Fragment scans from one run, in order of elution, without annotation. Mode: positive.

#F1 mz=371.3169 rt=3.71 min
57.0705	65
59.0619	285
101.0590	133
111.0430	227
129.0550	671
147.0640	222
241.1799	232
259.1875	277
354.3203	162
371.3203	1000

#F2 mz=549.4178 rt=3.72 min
119.0894	54
177.1100	73
204.9887	108
317.1031	211
317.1226	139
377.1146	157
489.2488	521
532.2787	80
540.8996	135
549.4120	1000

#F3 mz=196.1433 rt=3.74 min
69.9617	99
71.9396	82
112.0502	112
113.9512	891
119.0864	42
137.1080	115
154.0948	162
154.9760	1000
179.1239	90
196.1436	411

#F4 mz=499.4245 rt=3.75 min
59.0620	268
109.0790	25
338.2421	67
373.9851	52
439.2102	79
458.3407	28
464.3842	21
481.3764	64
482.4102	66
499.4249	1000

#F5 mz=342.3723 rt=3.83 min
301.1416	1000
324.3650	123
342.3726	133

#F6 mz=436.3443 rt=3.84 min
149.0219	511
167.0324	92
249.2035	33
261.1486	39
278.2123	39
279.1578	85
294.2039	27
377.1239	26
391.2855	557
436.3422	1000

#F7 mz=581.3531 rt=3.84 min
59.0628	472
191.1461	173
301.1349	235
302.1369	890
303.1489	1000
413.2458	203
493.2233	55
564.4063	178

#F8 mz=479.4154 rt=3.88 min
88.1126	1000
89.1159	246

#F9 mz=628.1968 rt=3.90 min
223.0633	205
266.9986	161
281.0498	186
297.0840	79
341.0175	151
355.0714	857
371.1016	1000
429.0918	172
445.1187	277
628.1961	854

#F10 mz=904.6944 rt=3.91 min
133.0851	8
577.5228	6
603.5319	12
604.5399	28
605.5453	44
631.5691	7
644.5461	5
721.5131	5
887.6698	62
904.6957	1000

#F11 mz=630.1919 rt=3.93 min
223.0632	148
355.0701	269
356.0728	165
357.0681	500
371.1024	337
372.1027	262
373.0995	557
431.0838	117
447.1195	255
630.1930	1000

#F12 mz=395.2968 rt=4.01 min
149.0220	319
150.0268	705
151.0278	925
152.0305	878
169.0378	193
170.0442	106
281.1655	136
283.1874	154
377.1669	138
395.2999	1000

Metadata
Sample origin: Homo sapiens
Medium: delipidated serum DMEM
Treatment: BSA-oleate
Strain: HuH-7_Lok
Genotype: GCKR knockdown (shRNA)
Dose: 200 µM oleate for 24 h
Material: HuH-7_Lok liver cell line cells
Study: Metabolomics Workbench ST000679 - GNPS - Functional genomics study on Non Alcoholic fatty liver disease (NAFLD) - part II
